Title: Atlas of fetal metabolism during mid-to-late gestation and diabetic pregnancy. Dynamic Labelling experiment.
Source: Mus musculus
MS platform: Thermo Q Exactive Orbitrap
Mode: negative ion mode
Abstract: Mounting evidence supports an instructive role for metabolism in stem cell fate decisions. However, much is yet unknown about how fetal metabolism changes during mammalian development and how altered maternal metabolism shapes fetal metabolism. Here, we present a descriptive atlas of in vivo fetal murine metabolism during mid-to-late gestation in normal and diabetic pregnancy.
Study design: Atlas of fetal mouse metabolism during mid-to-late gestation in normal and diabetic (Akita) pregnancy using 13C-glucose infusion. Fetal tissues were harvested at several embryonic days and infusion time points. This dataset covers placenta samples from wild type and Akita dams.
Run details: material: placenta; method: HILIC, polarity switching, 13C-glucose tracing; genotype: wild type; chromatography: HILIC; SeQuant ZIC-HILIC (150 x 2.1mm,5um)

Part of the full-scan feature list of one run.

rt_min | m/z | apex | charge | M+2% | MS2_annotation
8.07 | 131.0813 | 1.0e6 | - | - |
8.07 | 174.0871 | 4.6e5 | - | - |
8.07 | 247.0927 | 3.9e5 | - | - |
8.12 | 191.0186 | 1.0e6 | 1 | - |
8.12 | 301.0645 | 6.5e5 | - | - |
8.12 | 87.0074 | 6.3e5 | 1 | - |
8.18 | 132.0288 | 2.2e7 | 1 | 1 |
8.18 | 88.0390 | 2.2e6 | 1 | - |
8.18 | 96.9683 | 2.2e6 | - | - |
8.18 | 115.0023 | 1.5e6 | 1 | - |
8.18 | 114.0183 | 1.3e6 | 1 | - |
8.18 | 160.0602 | 3.6e5 | - | - |
8.23 | 174.0395 | 2.6e7 | 1 | 1 |
8.23 | 130.0497 | 2.7e6 | 1 | - |
8.23 | 182.0576 | 1.4e6 | 1 | - |
8.23 | 334.1248 | 1.3e6 | 1 | - |
8.23 | 287.0490 | 1.2e6 | - | - |
8.23 | 247.0386 | 8.0e5 | 1 | 5 |
8.23 | 156.0289 | 5.1e5 | 1 | - |
8.23 | 134.0458 | 4.2e5 | - | - |
8.23 | 244.0583 | 3.7e5 | 1 | - |
8.28 | 154.0109 | 7.9e5 | 1 | - |
8.33 | 273.0376 | 5.4e6 | 1 | 2 |
8.33 | 300.0483 | 7.3e5 | 1 | - |
8.44 | 94.9793 | 2.2e6 | - | - |
8.44 | 171.0052 | 1.6e6 | 1 | 6 |
8.44 | 298.0231 | 5.0e5 | 1 | 4 |
8.49 | 112.0391 | 3.7e6 | 1 | 1 |
8.49 | 190.0169 | 1.6e6 | - | - |
8.49 | 274.1040 | 1.3e6 | 1 | - |
8.49 | 229.0110 | 5.8e5 | - | - |
8.49 | 558.0627 | 3.7e5 | 1 | - |
8.49 | 115.0491 | 3.7e5 | - | - |
8.55 | 487.0988 | 1.9e6 | 1 | - | Citicoline, C14H26N4O11P2 [M-H]-
8.55 | 428.0254 | 1.8e6 | 1 | - |
8.60 | 323.0278 | 3.4e6 | 1 | 2 |
8.60 | 78.9575 | 4.3e5 | - | - |
8.60 | 258.0378 | 3.3e5 | - | - |
8.60 | 429.0570 | 3.2e5 | - | - |
8.66 | 147.0286 | 3.6e6 | 1 | - |
8.66 | 129.0180 | 1.7e6 | 1 | - |
8.66 | 117.0180 | 1.2e6 | 1 | - |
8.66 | 448.1119 | 5.3e5 | 1 | - |
8.66 | 168.9895 | 5.1e5 | - | - |
8.72 | 606.0728 | 4.1e7 | 1 | 6 |
8.72 | 426.0212 | 9.0e6 | 1 | - |
8.72 | 628.0545 | 1.3e6 | 1 | 5 |
8.72 | 210.0275 | 1.2e6 | 1 | 8 |
8.72 | 302.5329 | 1.2e6 | 1 | - |
8.72 | 116.9272 | 6.0e5 | - | - |
8.72 | 612.0927 | 5.1e5 | - | - |
8.72 | 448.0030 | 4.2e5 | - | - |
8.77 | 273.0376 | 9.8e5 | 1 | - |
8.77 | 322.0434 | 3.8e5 | - | - |
8.77 | 112.0503 | 3.2e5 | - | - |
8.82 | 613.1383 | 5.4e6 | 1 | 6 |
8.82 | 307.1504 | 5.2e5 | 1 | - |
8.82 | 170.9957 | 5.1e5 | - | - |
8.82 | 139.0057 | 4.2e5 | - | - |
8.82 | 239.0335 | 3.3e5 | - | - |
8.88 | 179.0549 | 7.4e6 | 1 | - |
8.88 | 229.0110 | 1.8e6 | 1 | 2 |
8.88 | 367.1041 | 1.6e6 | - | - |
8.88 | 217.9882 | 1.5e6 | - | - |
8.88 | 361.0062 | 1.3e6 | 1 | 6 |
8.88 | 161.0443 | 9.5e5 | 1 | - |
8.88 | 193.0343 | 9.5e5 | 1 | - |
8.88 | 314.0181 | 9.2e5 | 1 | - |
8.88 | 124.0060 | 7.3e5 | - | - |
8.88 | 101.0231 | 6.2e5 | - | - |
8.88 | 145.0129 | 6.2e5 | - | - |
8.88 | 320.0744 | 4.6e5 | - | - |
8.88 | 233.0770 | 3.6e5 | 1 | - |
8.88 | 360.0099 | 3.2e5 | - | - |
8.93 | 140.0104 | 1.7e7 | 1 | 1 |
8.93 | 78.9577 | 3.1e6 | - | - |
8.93 | 281.0303 | 2.1e6 | 1 | 39 |
8.93 | 303.0122 | 2.0e6 | 1 | - |
8.93 | 347.0388 | 9.8e5 | 1 | - |
8.93 | 644.1792 | 9.7e5 | 1 | 6 |
8.93 | 295.9657 | 6.9e5 | - | - |
8.93 | 444.0308 | 6.8e5 | - | - |
8.93 | 340.9966 | 5.6e5 | 1 | - |
8.93 | 351.0986 | 4.1e5 | 1 | - |
8.93 | 466.0126 | 3.4e5 | - | - |
8.99 | 194.9048 | 1.2e6 | - | - |
8.99 | 116.9272 | 7.8e5 | - | - |
9.04 | 333.0585 | 6.5e6 | 1 | 2 |
9.04 | 274.1403 | 1.4e6 | 1 | - |
9.10 | 259.9700 | 5.7e5 | - | - |
9.10 | 237.9878 | 5.5e5 | - | - |
9.10 | 234.9128 | 3.5e5 | - | - |
9.15 | 194.9454 | 1.2e6 | - | - |
9.15 | 176.9347 | 9.8e5 | - | - |
9.15 | 236.9018 | 3.9e5 | - | - |
9.15 | 254.9126 | 3.9e5 | - | - |
9.20 | 96.9683 | 5.3e6 | - | - |
9.20 | 259.0218 | 2.5e6 | 1 | 3 |
9.20 | 216.9275 | 5.6e5 | - | - |
9.26 | 133.0128 | 3.9e7 | 1 | 3 |
9.26 | 115.0023 | 9.1e6 | 1 | 2 |
9.26 | 275.0210 | 6.5e5 | - | - |
9.26 | 610.1641 | 5.2e5 | 1 | - |
9.26 | 71.0125 | 3.3e5 | - | - |
9.31 | 445.0519 | 1.6e6 | 1 | - |
9.31 | 236.9871 | 3.2e5 | - | - |
9.37 | 135.0285 | 6.5e6 | 1 | 2 |
9.37 | 629.1333 | 8.8e5 | 1 | - |
9.37 | 560.1387 | 6.7e5 | 1 | - |
9.37 | 168.9895 | 4.4e5 | - | - |
9.43 | 289.0324 | 1.8e6 | 1 | 6 |
9.48 | 207.0136 | 1.6e6 | 1 | - |
9.48 | 423.0213 | 6.2e5 | 1 | - |
9.48 | 307.1504 | 4.3e5 | 1 | - |
9.53 | 314.0181 | 2.1e6 | 1 | 4 |
9.53 | 665.2130 | 1.1e6 | 1 | 8 |
9.53 | 404.0129 | 8.2e5 | 1 | - |
9.53 | 242.0332 | 4.5e5 | 1 | - |
9.53 | 152.9850 | 3.5e5 | - | - |
9.59 | 505.9868 | 1.7e7 | 1 | 3 |
9.59 | 124.0061 | 1.3e7 | 1 | 4 |
9.59 | 195.9910 | 9.0e6 | 1 | 4 |
9.59 | 152.0010 | 6.4e6 | 1 | 4 |
9.59 | 241.0111 | 1.4e6 | 1 | - |
9.59 | 426.0214 | 1.2e6 | 1 | - |
9.59 | 527.9694 | 1.1e6 | 1 | - |
9.59 | 482.1008 | 6.3e5 | 1 | 7 |
9.59 | 625.9460 | 4.9e5 | 1 | - |
9.64 | 565.0461 | 1.6e7 | 1 | 7 |
9.64 | 571.0662 | 1.5e6 | 1 | - |
9.64 | 568.0560 | 1.1e6 | 1 | 18 |
9.64 | 587.0281 | 4.7e5 | 1 | - |
9.69 | 402.9939 | 2.9e6 | 1 | 3 |
9.69 | 772.2171 | 4.2e5 | 1 | - |
9.75 | 362.0499 | 1.6e6 | 1 | - |
9.75 | 132.0289 | 5.5e5 | - | - |
9.81 | 174.9458 | 6.2e5 | - | - |
9.81 | 234.9129 | 3.7e5 | - | - |
9.86 | 259.0219 | 5.1e6 | 1 | 3 |
9.86 | 94.9793 | 1.8e6 | - | - |
9.86 | 425.0797 | 6.6e5 | 1 | - |
9.86 | 262.9624 | 4.9e5 | - | - |
9.86 | 336.9990 | 3.6e5 | - | - |
9.86 | 265.0420 | 3.2e5 | - | - |
9.92 | 241.0588 | 3.7e5 | 1 | - |
9.97 | 254.9811 | 5.1e5 | 1 | 4 |
10.03 | 184.9846 | 2.7e6 | 1 | 1 |
10.03 | 275.0878 | 1.3e6 | - | - |
10.03 | 226.9410 | 6.7e5 | - | - |
10.08 | 303.0827 | 6.8e5 | - | - |
10.08 | 285.0723 | 4.3e5 | - | - |
10.14 | 146.0446 | 5.3e6 | 1 | - |
10.14 | 128.0340 | 1.3e6 | 1 | - |
10.14 | 190.0346 | 7.6e5 | - | - |
10.14 | 102.0547 | 6.6e5 | - | - |
10.14 | 172.9568 | 3.9e5 | - | - |
10.20 | 194.9048 | 9.5e5 | - | - |
10.20 | 88.9866 | 7.7e5 | 1 | - |
10.20 | 116.9272 | 6.1e5 | - | - |
10.20 | 165.0393 | 4.9e5 | - | - |
10.20 | 313.0034 | 4.0e5 | - | - |
10.20 | 289.0672 | 3.7e5 | - | - |
10.20 | 271.0567 | 3.4e5 | - | - |
10.26 | 96.9588 | 5.5e5 | - | - |
10.32 | 288.9491 | 1.5e6 | - | - |
10.32 | 210.9713 | 6.9e5 | - | - |
10.32 | 287.9528 | 3.6e5 | - | - |
10.32 | 110.9686 | 3.5e5 | - | - |
10.43 | 166.9738 | 1.4e6 | - | - |
10.43 | 588.0734 | 7.1e5 | 1 | - |
10.43 | 78.9577 | 6.9e5 | - | - |
10.48 | 96.9587 | 1.5e7 | - | - |
10.48 | 194.9264 | 1.5e6 | - | - |
10.48 | 174.9362 | 1.4e6 | - | - |
10.48 | 216.9084 | 8.3e5 | - | - |
10.48 | 98.9545 | 7.4e5 | - | - |
10.48 | 535.0829 | 6.7e5 | 2 | - |
10.48 | 118.9407 | 4.8e5 | - | - |
10.54 | 611.1430 | 1.9e7 | 1 | 10 |
10.54 | 305.0681 | 2.9e6 | 2 | - |
10.54 | 709.1104 | 2.7e6 | 1 | 16 |
10.54 | 633.1250 | 1.5e6 | 1 | 9 |
10.54 | 252.9140 | 1.3e6 | - | - |
10.54 | 731.0928 | 6.2e5 | 1 | - |
10.59 | 482.9600 | 2.9e6 | 1 | 4 |
10.59 | 655.1069 | 3.5e5 | 1 | 9 |
10.65 | 261.0723 | 5.1e5 | - | - |
10.65 | 554.1216 | 4.1e5 | - | - |
10.65 | 504.9423 | 3.8e5 | - | - |
10.71 | 129.0180 | 1.1e6 | 1 | 2 |
10.71 | 336.0152 | 6.8e5 | 1 | - |
10.71 | 442.0159 | 6.8e5 | 1 | - |
10.76 | 173.0080 | 1.1e6 | 1 | 4 |
10.76 | 85.0281 | 3.6e5 | 1 | - |
10.81 | 191.0185 | 3.4e7 | 1 | 5 |
10.81 | 111.0074 | 6.6e6 | 1 | 4 |
10.81 | 294.9926 | 1.0e6 | 1 | 7 |
10.81 | 87.0074 | 6.6e5 | 1 | - |
10.81 | 372.9697 | 5.7e5 | 1 | 6 |
10.81 | 640.1384 | 4.1e5 | 1 | 8 |
